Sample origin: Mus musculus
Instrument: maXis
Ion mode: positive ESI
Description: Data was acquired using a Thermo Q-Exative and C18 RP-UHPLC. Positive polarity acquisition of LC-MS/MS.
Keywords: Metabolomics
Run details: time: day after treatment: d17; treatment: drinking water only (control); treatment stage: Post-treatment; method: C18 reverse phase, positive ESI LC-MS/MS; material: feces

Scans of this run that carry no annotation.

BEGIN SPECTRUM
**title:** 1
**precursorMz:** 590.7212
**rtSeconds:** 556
mass/charge  Abund
590.713  999
117.089  245
87.044  176
377.210  159
133.083  153
175.131  150
493.292  150
389.246  142
565.347  136
447.282  127
331.203  116
435.249  115
108.083  107
429.273  107
505.328  99
313.192  92
448.288  89
584.374  89
391.224  87
333.186  86
449.260  85
317.181  83
END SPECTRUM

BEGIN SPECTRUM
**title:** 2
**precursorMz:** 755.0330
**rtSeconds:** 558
mass/charge  Abund
447.288  999
389.247  941
175.131  941
505.329  815
621.410  651
563.370  647
117.089  559
679.452  498
233.172  493
331.208  487
737.497  446
506.334  373
215.145  353
448.295  351
99.080  332
313.197  321
186.121  311
118.094  213
115.073  210
291.213  205
622.418  186
752.138  186
END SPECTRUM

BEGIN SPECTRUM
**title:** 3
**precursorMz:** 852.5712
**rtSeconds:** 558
mass/charge  Abund
852.571  999
389.252  61
637.411  57
521.321  51
117.089  50
175.131  47
191.125  44
753.487  43
186.124  37
811.540  37
99.080  37
579.370  37
115.075  36
215.152  36
621.412  34
795.546  32
563.372  31
463.286  28
252.160  27
133.084  26
754.489  26
165.101  26
END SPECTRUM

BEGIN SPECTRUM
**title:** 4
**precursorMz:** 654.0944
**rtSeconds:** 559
mass/charge  Abund
654.090  999
117.090  122
447.283  97
115.074  86
175.133  86
133.087  80
429.273  76
89.057  76
389.247  71
108.083  71
87.041  62
186.122  61
233.172  61
625.368  59
407.218  58
157.124  55
371.233  54
505.326  53
581.355  52
621.404  52
349.181  51
99.080  50
END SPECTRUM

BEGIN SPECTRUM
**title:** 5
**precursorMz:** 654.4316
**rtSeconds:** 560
mass/charge  Abund
654.426  999
447.286  88
419.245  81
505.329  77
349.182  75
115.075  75
563.371  69
117.089  62
393.206  58
476.295  57
418.250  53
305.151  51
133.087  50
157.124  49
389.246  45
407.221  43
360.211  42
429.266  39
448.292  39
622.417  36
89.058  35
342.219  35
END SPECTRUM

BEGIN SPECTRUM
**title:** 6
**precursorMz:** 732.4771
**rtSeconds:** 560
mass/charge  Abund
732.475  999
117.089  157
133.084  94
175.132  68
108.084  56
89.059  55
177.111  55
483.299  52
233.173  51
377.210  44
491.306  41
115.073  39
507.305  39
157.122  39
651.427  38
151.083  37
469.284  36
405.237  36
99.080  35
188.107  35
725.455  34
469.791  34
END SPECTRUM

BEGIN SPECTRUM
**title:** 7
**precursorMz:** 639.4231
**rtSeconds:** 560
mass/charge  Abund
639.417  999
117.091  122
133.084  100
255.153  99
447.290  95
421.241  82
177.112  79
157.120  77
433.276  77
371.241  72
389.251  67
115.073  64
593.375  63
407.219  62
99.079  62
338.194  60
439.270  58
563.379  53
344.219  52
505.335  49
491.296  49
233.177  47
END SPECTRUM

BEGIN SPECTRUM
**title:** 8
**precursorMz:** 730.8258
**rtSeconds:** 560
mass/charge  Abund
117.090  999
103.039  580
233.170  539
727.137  482
133.084  467
177.111  446
99.079  413
349.181  385
695.442  381
549.316  364
683.411  362
89.059  354
609.368  316
221.139  314
623.387  304
728.995  304
239.133  297
410.268  280
449.267  280
639.386  278
124.078  276
637.408  274
END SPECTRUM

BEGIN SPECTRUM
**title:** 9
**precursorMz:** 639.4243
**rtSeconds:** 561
mass/charge  Abund
639.418  999
175.130  78
117.089  69
505.335  64
331.204  59
447.291  59
389.253  57
563.372  56
233.174  55
621.411  53
313.198  45
133.085  45
115.076  44
523.309  43
305.155  42
549.357  41
157.120  40
435.253  37
255.154  36
419.254  35
89.060  33
349.185  33
END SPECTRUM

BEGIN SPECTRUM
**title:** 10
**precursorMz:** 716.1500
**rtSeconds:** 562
mass/charge  Abund
99.081  999
115.074  733
565.350  660
425.261  559
133.085  520
117.090  500
177.112  496
475.296  485
349.180  439
697.424  439
87.044  420
505.329  420
713.132  409
637.415  392
521.325  383
440.264  363
446.777  353
541.334  353
711.434  328
233.174  326
359.227  322
667.418  318
END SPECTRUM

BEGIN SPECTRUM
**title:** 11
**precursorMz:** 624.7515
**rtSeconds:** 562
mass/charge  Abund
622.027  999
623.029  209
540.005  121
624.744  97
477.987  62
558.016  44
475.993  29
413.975  28
415.970  27
393.970  27
331.952  22
END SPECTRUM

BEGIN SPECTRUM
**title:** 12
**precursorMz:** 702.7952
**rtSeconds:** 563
mass/charge  Abund
702.794  999
117.090  91
233.173  74
463.285  63
108.084  57
595.356  57
177.113  53
447.280  50
99.078  50
609.377  47
432.266  45
175.133  45
173.098  44
89.059  43
144.077  43
461.283  42
498.786  41
393.206  40
115.074  40
695.452  40
593.390  39
519.328  39
END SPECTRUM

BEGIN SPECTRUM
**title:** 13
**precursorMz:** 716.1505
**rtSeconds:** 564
mass/charge  Abund
117.089  999
115.075  805
175.132  796
447.287  760
188.103  690
133.085  683
713.126  587
713.440  576
713.494  540
712.786  536
346.198  534
177.113  519
195.120  473
712.450  438
714.438  438
563.364  428
389.252  416
463.291  407
366.230  402
697.437  395
439.275  388
679.444  381
END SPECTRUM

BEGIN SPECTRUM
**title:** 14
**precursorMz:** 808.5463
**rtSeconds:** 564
mass/charge  Abund
808.547  999
117.090  39
447.288  35
433.275  35
563.373  34
157.123  32
781.526  27
549.364  26
179.114  26
175.134  25
233.175  23
491.315  23
607.397  21
505.329  20
737.493  20
375.234  19
389.252  19
723.480  18
144.076  18
665.433  18
621.416  17
564.376  16
END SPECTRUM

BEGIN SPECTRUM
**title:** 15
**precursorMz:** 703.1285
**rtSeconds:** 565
mass/charge  Abund
703.125  999
117.090  61
177.112  43
175.133  42
233.173  40
99.078  33
133.084  32
115.075  30
578.361  29
597.339  28
505.319  28
446.283  28
447.266  28
389.208  27
461.262  26
454.282  26
361.219  25
667.425  25
389.245  25
679.447  24
419.260  23
405.238  23
END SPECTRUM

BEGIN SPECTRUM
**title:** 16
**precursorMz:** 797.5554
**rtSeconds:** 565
mass/charge  Abund
795.515  999
795.851  980
117.091  384
447.289  288
175.132  266
621.406  249
737.496  245
157.122  228
233.172  217
375.233  194
313.198  187
505.330  179
389.247  177
491.316  176
549.358  165
665.438  158
433.273  157
115.074  153
794.518  153
563.371  144
723.486  141
607.400  128
END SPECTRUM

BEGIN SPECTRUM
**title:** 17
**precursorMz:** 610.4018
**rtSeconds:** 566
mass/charge  Abund
610.398  999
447.285  126
389.248  89
117.090  82
108.084  80
505.328  78
563.372  73
439.275  72
175.130  69
133.083  58
391.224  56
115.072  55
89.060  46
275.143  46
468.294  45
351.220  45
449.269  45
507.302  44
549.342  44
584.369  41
233.170  41
371.243  41
END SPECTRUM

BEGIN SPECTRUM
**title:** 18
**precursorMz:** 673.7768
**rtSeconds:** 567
mass/charge  Abund
673.771  999
117.089  130
133.085  113
626.375  64
115.074  55
463.279  54
672.180  53
391.226  51
477.291  49
388.245  48
621.412  48
197.111  47
175.132  44
410.241  40
233.170  40
374.725  40
363.159  39
521.320  39
157.123  39
395.243  39
99.080  38
667.417  37
END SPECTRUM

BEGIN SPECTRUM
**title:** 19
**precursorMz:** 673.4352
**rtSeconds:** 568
mass/charge  Abund
673.432  999
117.088  98
115.074  55
133.082  54
233.171  53
505.323  51
89.058  43
389.241  39
447.285  38
186.121  38
396.231  34
393.209  34
593.367  33
108.084  32
349.175  30
395.239  30
461.281  30
567.322  30
333.184  29
175.129  29
671.917  29
621.394  28
END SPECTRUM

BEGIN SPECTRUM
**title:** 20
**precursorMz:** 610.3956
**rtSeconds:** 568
mass/charge  Abund
610.394  999
563.361  149
117.087  140
389.244  125
410.751  122
410.256  118
447.284  118
351.205  115
371.234  114
175.129  97
505.328  95
540.328  92
233.169  91
87.045  87
460.783  82
115.075  80
548.824  80
447.241  77
565.356  77
593.337  71
393.236  71
108.084  70
END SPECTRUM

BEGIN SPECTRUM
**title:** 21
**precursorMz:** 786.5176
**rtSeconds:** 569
mass/charge  Abund
786.517  999
505.319  39
679.443  38
447.281  36
563.359  33
389.240  32
117.089  30
621.400  30
175.128  24
737.481  21
331.200  17
157.119  17
506.323  13
233.169  13
313.190  13
371.229  13
448.280  13
99.078  11
186.120  11
564.366  11
738.483  10
622.402  10
END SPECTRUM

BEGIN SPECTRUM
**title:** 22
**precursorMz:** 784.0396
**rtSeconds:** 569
mass/charge  Abund
781.153  999
563.361  904
505.321  856
389.241  836
781.489  816
780.817  765
117.087  727
621.400  690
447.281  682
679.437  619
186.120  570
233.169  513
175.128  443
331.199  430
737.480  430
781.824  426
680.446  360
313.188  344
215.144  300
622.404  284
390.240  278
157.117  277
END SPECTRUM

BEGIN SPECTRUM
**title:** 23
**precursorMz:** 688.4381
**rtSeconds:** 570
mass/charge  Abund
688.436  999
389.240  75
115.073  65
621.400  61
117.088  61
505.319  59
411.235  55
393.196  52
447.280  51
99.076  46
469.270  45
679.440  44
331.195  42
353.193  40
563.363  36
175.127  34
448.280  32
495.266  32
133.082  30
527.318  30
451.244  30
382.212  29
END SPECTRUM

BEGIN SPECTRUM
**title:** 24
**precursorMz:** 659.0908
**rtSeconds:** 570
mass/charge  Abund
659.085  999
117.087  72
349.172  55
563.355  53
133.080  50
115.074  49
175.127  49
99.077  48
177.106  44
389.242  41
621.400  39
391.220  36
405.232  34
447.278  34
463.269  34
505.319  34
407.215  34
186.116  32
593.368  31
97.061  31
89.058  31
317.182  30
END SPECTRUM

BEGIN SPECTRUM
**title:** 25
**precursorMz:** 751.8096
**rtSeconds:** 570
mass/charge  Abund
751.808  999
133.083  53
117.088  49
99.076  47
144.072  43
177.108  38
526.310  36
637.390  35
461.265  34
115.071  34
535.325  34
741.448  34
403.237  33
504.302  33
697.426  33
338.192  33
166.084  29
233.168  29
739.467  29
410.234  29
389.228  28
403.735  27
END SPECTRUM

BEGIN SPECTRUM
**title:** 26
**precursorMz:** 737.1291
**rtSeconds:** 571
mass/charge  Abund
737.128  999
133.081  54
99.076  40
157.117  34
115.072  34
177.106  31
144.071  30
175.126  30
725.440  28
527.318  26
347.192  25
377.203  25
173.091  25
551.319  25
447.261  24
498.286  23
87.041  23
597.329  23
425.245  23
421.221  23
418.245  22
360.200  21
END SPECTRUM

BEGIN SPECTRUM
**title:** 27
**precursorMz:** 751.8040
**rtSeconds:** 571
mass/charge  Abund
751.803  999
117.088  74
144.072  61
115.071  59
133.081  55
527.310  54
697.767  49
377.203  42
99.077  41
410.244  41
505.307  38
435.243  37
349.171  35
697.439  35
711.436  35
402.230  35
461.261  34
157.117  34
493.283  34
87.041  34
462.261  33
535.321  33
END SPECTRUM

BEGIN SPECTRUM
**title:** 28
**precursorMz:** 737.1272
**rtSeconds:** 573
mass/charge  Abund
737.126  999
115.070  55
447.272  46
117.086  46
133.080  45
144.074  41
505.307  40
157.115  37
177.105  37
166.082  37
667.401  37
175.126  37
567.313  35
549.827  33
535.324  30
659.083  30
367.206  29
440.250  29
99.076  28
197.105  28
527.330  28
87.041  27
END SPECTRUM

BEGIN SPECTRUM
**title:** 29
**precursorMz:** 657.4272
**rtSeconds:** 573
mass/charge  Abund
117.086  999
447.276  949
563.354  897
621.393  717
313.184  677
537.303  660
389.235  623
454.269  577
363.187  550
425.244  536
175.126  528
483.281  510
639.364  491
505.313  488
133.081  474
367.205  463
99.076  445
233.167  419
396.221  417
541.819  395
342.207  393
421.224  372
END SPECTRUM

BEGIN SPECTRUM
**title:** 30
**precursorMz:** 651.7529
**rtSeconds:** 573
mass/charge  Abund
447.276  999
117.087  856
396.220  761
389.236  648
380.225  550
99.078  545
505.313  480
313.187  437
133.080  436
454.764  436
483.288  432
363.185  423
454.265  422
175.127  420
177.108  395
144.072  354
108.082  345
421.221  338
115.070  334
512.300  330
367.208  327
425.744  320
END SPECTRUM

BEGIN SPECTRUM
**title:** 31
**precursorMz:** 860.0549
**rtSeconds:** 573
mass/charge  Abund
860.057  999
858.543  55
117.087  35
447.276  33
175.121  32
505.318  32
651.402  30
389.236  30
814.836  29
563.355  28
535.320  28
621.390  22
815.166  22
492.302  22
549.337  22
186.117  21
679.433  20
800.834  20
264.180  20
147.095  18
800.150  18
205.141  18
END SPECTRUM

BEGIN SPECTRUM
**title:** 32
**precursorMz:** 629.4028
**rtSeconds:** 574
mass/charge  Abund
629.395  999
447.277  91
115.072  91
117.088  74
505.318  74
429.266  69
108.081  58
627.888  57
99.074  56
402.241  55
175.126  54
377.201  50
197.108  50
233.164  49
157.116  48
389.238  47
388.726  47
623.372  47
621.393  44
493.282  42
391.218  40
239.142  38
END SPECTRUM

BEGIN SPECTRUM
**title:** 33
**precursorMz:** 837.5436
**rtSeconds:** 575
mass/charge  Abund
837.543  999
389.236  45
175.126  34
621.393  30
433.263  28
505.318  28
117.087  26
491.304  25
563.355  24
723.466  23
785.492  23
233.168  23
665.420  21
737.471  21
781.501  18
738.472  18
208.130  18
375.221  17
447.281  17
549.339  16
448.277  15
87.040  15
END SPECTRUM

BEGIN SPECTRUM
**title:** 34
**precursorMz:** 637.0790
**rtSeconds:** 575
mass/charge  Abund
117.086  999
389.236  946
319.160  675
505.317  647
447.278  554
377.202  477
433.253  456
439.270  414
133.082  412
432.253  412
403.232  381
409.250  371
621.396  357
563.355  352
409.752  350
551.325  333
342.205  321
435.241  317
391.219  314
380.235  308
635.125  308
255.149  300
END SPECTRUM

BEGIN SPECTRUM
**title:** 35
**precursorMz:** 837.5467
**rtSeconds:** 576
mass/charge  Abund
837.547  999
447.277  31
785.827  31
679.439  29
785.496  25
186.119  24
491.302  23
117.087  23
175.128  23
233.168  23
607.385  23
621.404  23
563.358  23
723.467  20
505.318  20
331.203  19
409.258  18
448.284  18
786.163  17
389.239  16
608.381  15
375.224  15
END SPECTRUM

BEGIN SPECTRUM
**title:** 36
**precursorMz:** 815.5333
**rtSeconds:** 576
mass/charge  Abund
815.534  999
447.277  51
505.316  48
389.238  43
621.396  39
563.359  37
679.440  37
117.088  31
115.072  28
795.516  26
186.119  26
233.168  26
175.127  25
448.280  22
737.477  19
738.481  19
331.201  17
680.448  17
157.116  16
503.306  14
564.362  13
108.083  13
END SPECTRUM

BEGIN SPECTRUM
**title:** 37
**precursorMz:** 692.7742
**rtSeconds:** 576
mass/charge  Abund
692.771  999
117.087  88
463.277  65
115.072  56
133.082  53
175.128  51
405.231  45
419.249  44
233.168  39
424.252  37
391.216  33
447.270  33
477.282  32
521.308  32
432.257  31
388.229  31
465.252  30
374.221  30
89.055  29
425.244  29
565.335  29
519.322  29
END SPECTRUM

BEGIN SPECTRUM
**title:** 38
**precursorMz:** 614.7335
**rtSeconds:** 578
mass/charge  Abund
614.727  999
117.089  89
389.243  80
447.280  63
99.079  61
505.320  50
446.277  49
115.072  46
313.189  46
405.234  42
449.261  40
175.128  39
347.197  39
87.042  32
108.082  30
391.224  29
506.322  29
333.181  28
417.251  27
360.217  26
133.083  25
460.272  25
END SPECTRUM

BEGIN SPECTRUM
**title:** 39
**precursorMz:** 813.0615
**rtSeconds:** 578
mass/charge  Abund
447.281  999
117.088  907
389.240  793
505.322  702
563.360  680
621.401  648
679.441  578
737.483  479
186.119  460
175.128  456
233.169  370
313.192  303
157.118  300
795.522  283
738.485  273
448.286  271
506.323  270
796.526  263
157.098  243
622.402  243
680.443  221
215.142  220
END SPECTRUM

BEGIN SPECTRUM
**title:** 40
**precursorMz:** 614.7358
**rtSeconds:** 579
mass/charge  Abund
614.732  999
447.285  116
117.089  106
505.328  83
563.367  70
175.129  68
405.237  43
389.246  42
133.082  40
409.259  40
99.077  39
579.366  34
115.072  33
446.279  33
504.312  32
433.265  32
347.198  30
331.205  29
157.100  28
186.118  27
388.743  26
417.259  26
END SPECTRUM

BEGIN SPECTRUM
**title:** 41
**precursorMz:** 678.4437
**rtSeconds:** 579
mass/charge  Abund
678.439  999
175.129  91
117.090  53
99.078  51
157.120  48
115.071  46
395.248  44
349.179  43
505.327  40
447.286  40
407.224  40
313.194  40
623.386  38
233.170  36
133.082  36
403.240  36
675.677  35
405.238  35
507.316  35
361.212  33
445.257  32
446.775  32
END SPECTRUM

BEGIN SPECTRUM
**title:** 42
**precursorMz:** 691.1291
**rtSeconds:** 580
mass/charge  Abund
688.104  999
505.321  803
389.241  741
117.088  710
115.074  592
447.277  555
679.448  539
215.142  509
233.171  508
687.766  505
563.365  500
621.400  497
639.383  491
175.131  477
688.437  428
447.778  423
433.272  409
108.082  392
534.326  391
683.408  384
687.434  370
449.263  366
END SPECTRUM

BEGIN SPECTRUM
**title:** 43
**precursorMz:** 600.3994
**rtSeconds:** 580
mass/charge  Abund
600.396  999
447.288  71
389.244  67
115.075  61
87.043  58
593.382  55
117.091  54
331.202  51
563.371  49
477.296  49
157.120  45
361.213  43
535.336  39
419.259  37
505.325  37
108.083  37
405.242  36
482.306  34
175.131  34
395.246  34
371.231  29
197.113  28
END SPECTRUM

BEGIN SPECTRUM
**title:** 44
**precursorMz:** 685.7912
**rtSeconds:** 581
mass/charge  Abund
144.076  999
505.319  989
418.253  925
175.132  805
389.236  805
447.278  779
563.362  752
133.086  725
407.219  709
465.261  630
679.439  616
108.084  571
380.239  550
115.075  540
349.179  531
331.691  525
233.174  478
166.089  465
177.110  465
360.211  447
389.730  443
682.773  426
END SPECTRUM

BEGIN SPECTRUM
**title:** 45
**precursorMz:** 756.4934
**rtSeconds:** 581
mass/charge  Abund
756.491  999
133.085  50
418.247  48
108.084  34
144.074  33
173.099  31
99.079  30
463.282  30
177.110  30
117.090  29
175.131  29
637.404  29
739.469  27
512.318  27
469.282  27
736.493  26
432.263  26
465.258  25
389.232  24
446.277  24
476.287  23
490.309  23
END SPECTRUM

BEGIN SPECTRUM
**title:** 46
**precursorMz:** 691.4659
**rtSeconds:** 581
mass/charge  Abund
447.280  999
389.245  954
505.322  861
117.089  818
679.449  710
688.446  693
563.366  669
621.410  659
534.330  459
688.102  449
371.236  445
688.778  426
687.774  425
639.383  420
175.131  400
680.450  365
115.073  353
313.195  344
409.260  320
563.855  319
581.343  318
506.322  308
END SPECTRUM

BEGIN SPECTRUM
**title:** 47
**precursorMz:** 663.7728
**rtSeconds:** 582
mass/charge  Abund
663.769  999
117.090  73
133.085  57
505.323  49
108.084  49
157.121  48
175.131  46
389.246  44
421.235  42
447.287  42
375.228  41
115.074  40
563.368  38
363.193  38
87.043  36
233.172  36
377.207  34
419.255  31
405.240  31
433.278  30
621.412  30
609.372  29
END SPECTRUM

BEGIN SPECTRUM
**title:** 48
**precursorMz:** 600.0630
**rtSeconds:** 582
mass/charge  Abund
600.062  999
505.331  64
351.221  61
117.090  58
447.290  53
115.074  50
593.390  50
389.246  50
453.280  48
433.272  47
347.200  42
477.299  40
521.328  39
409.258  39
175.132  37
371.235  37
424.266  37
108.081  36
366.729  34
563.369  34
536.338  34
424.762  33
END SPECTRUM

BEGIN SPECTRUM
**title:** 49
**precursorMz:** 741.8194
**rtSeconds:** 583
mass/charge  Abund
741.817  999
117.089  51
133.085  47
175.131  40
115.074  37
177.112  34
667.417  33
739.468  31
709.461  30
144.078  28
424.762  27
347.199  26
108.086  26
410.254  26
504.319  25
319.169  24
388.241  24
623.386  24
157.122  23
579.361  23
447.289  22
535.339  22
END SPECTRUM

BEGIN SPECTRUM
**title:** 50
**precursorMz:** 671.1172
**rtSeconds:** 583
mass/charge  Abund
447.286  999
117.090  791
483.298  759
505.330  702
133.084  658
454.280  625
367.211  593
537.317  581
389.248  575
425.255  567
115.074  495
396.239  495
479.276  460
563.369  445
621.417  426
438.281  403
87.043  396
409.264  390
595.365  390
175.133  387
363.196  384
305.153  383
END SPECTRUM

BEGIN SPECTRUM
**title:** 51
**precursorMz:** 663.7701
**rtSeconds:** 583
mass/charge  Abund
663.768  999
117.089  69
505.328  68
563.368  52
389.245  45
621.408  40
447.291  39
433.272  35
331.203  32
115.074  32
609.368  32
319.169  29
461.781  29
133.084  29
233.172  28
157.120  27
175.131  27
377.212  26
491.309  26
461.286  25
403.242  25
435.252  24
END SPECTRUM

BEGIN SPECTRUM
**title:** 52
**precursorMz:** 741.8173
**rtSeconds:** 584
mass/charge  Abund
741.816  999
117.090  67
133.083  47
157.122  43
115.073  33
505.308  30
349.179  29
410.248  27
97.064  26
621.404  26
175.131  25
446.279  25
424.259  24
173.096  23
374.223  22
482.305  22
407.230  21
430.273  21
447.278  21
363.190  21
377.211  20
477.298  20
END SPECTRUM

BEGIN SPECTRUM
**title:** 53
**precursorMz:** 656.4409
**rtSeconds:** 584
mass/charge  Abund
117.089  999
389.244  920
374.222  772
447.285  667
403.242  542
319.168  520
461.281  486
151.083  482
177.110  474
133.083  432
490.306  425
435.250  416
621.406  413
609.373  410
519.326  395
380.242  394
551.329  392
233.169  384
175.131  366
432.262  358
563.368  358
491.311  352
END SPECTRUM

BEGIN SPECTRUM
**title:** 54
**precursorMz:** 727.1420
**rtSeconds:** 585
mass/charge  Abund
727.138  999
117.090  47
157.120  44
108.085  38
475.293  38
175.132  34
115.075  32
99.079  30
233.171  29
347.199  28
177.110  26
593.370  23
133.084  23
374.221  22
409.264  22
651.411  22
377.212  22
396.235  22
490.299  22
595.363  22
565.346  21
447.288  21
END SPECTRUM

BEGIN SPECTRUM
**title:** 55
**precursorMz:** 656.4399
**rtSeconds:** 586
mass/charge  Abund
117.088  999
447.288  867
389.246  802
319.170  616
403.241  542
133.085  500
175.131  494
490.307  494
157.120  482
374.223  482
505.330  457
380.238  447
371.233  441
621.409  439
233.171  418
435.248  407
432.262  398
313.197  397
609.375  396
99.077  374
186.123  374
432.762  358
END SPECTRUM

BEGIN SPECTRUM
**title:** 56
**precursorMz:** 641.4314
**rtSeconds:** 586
mass/charge  Abund
447.287  999
117.089  983
410.251  772
333.183  583
313.194  573
391.225  560
352.210  533
380.237  530
389.245  517
526.330  496
438.276  489
439.273  489
505.326  467
497.314  442
468.290  411
381.232  410
621.410  407
563.366  391
449.268  382
331.205  366
157.121  363
504.324  357
END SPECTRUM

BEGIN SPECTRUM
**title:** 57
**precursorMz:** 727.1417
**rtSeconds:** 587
mass/charge  Abund
727.139  999
505.325  42
117.090  40
133.085  37
563.362  36
87.042  33
447.286  33
679.446  29
99.079  29
89.057  28
621.410  26
157.120  25
468.287  22
115.073  22
419.259  21
313.195  21
389.242  21
437.230  20
697.428  20
175.129  20
460.289  20
495.274  19
END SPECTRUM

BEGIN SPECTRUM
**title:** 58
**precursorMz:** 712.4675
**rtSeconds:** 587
mass/charge  Abund
712.465  999
117.089  49
439.275  42
233.170  41
175.131  38
133.084  30
115.073  28
491.314  27
447.275  27
396.241  27
410.246  27
177.113  27
99.079  25
593.374  25
361.217  25
391.222  22
651.416  22
432.261  22
709.461  21
366.221  21
658.754  21
475.299  21
END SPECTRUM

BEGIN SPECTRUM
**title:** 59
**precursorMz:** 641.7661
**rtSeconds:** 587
mass/charge  Abund
447.288  999
117.090  998
389.246  977
449.264  798
391.225  659
505.327  602
497.311  537
175.132  536
439.273  477
275.144  467
409.264  452
333.184  442
468.287  436
563.369  434
410.252  428
313.195  423
133.085  417
177.110  400
438.277  397
233.171  380
115.073  374
351.218  370
END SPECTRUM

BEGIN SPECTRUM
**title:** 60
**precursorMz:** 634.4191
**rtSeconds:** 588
mass/charge  Abund
634.416  999
117.090  81
505.323  76
447.287  61
389.246  50
621.408  48
417.255  46
563.370  45
631.654  38
175.131  37
115.075  34
504.319  31
108.084  29
347.200  28
391.224  28
233.170  27
449.267  26
380.237  25
463.276  24
89.058  23
561.353  22
431.273  22
END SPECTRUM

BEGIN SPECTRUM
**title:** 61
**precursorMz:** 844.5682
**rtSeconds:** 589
mass/charge  Abund
844.570  999
563.366  62
447.288  45
117.089  41
505.325  40
621.408  38
679.453  36
790.179  34
389.245  33
790.513  32
790.846  25
680.448  22
331.206  20
157.117  20
795.532  20
175.132  19
186.122  19
737.491  17
233.173  17
448.287  16
99.080  16
206.140  14
END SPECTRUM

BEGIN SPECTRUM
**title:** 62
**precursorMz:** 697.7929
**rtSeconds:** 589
mass/charge  Abund
697.789  999
117.090  69
175.130  61
133.083  48
108.084  42
151.084  40
157.119  36
361.213  35
389.246  34
177.110  33
407.215  33
505.327  32
233.172  32
115.074  30
405.241  30
637.400  30
446.279  27
609.373  27
563.371  26
433.269  25
333.187  25
453.285  25
END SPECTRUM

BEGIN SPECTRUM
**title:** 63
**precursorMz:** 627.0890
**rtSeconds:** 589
mass/charge  Abund
389.245  999
447.285  608
117.089  607
505.328  553
624.025  531
417.256  530
409.259  517
446.278  485
359.216  482
175.130  465
133.083  449
563.365  445
405.240  433
115.074  418
313.194  413
475.296  406
463.280  403
467.301  395
351.219  385
419.255  375
504.318  363
233.174  356
END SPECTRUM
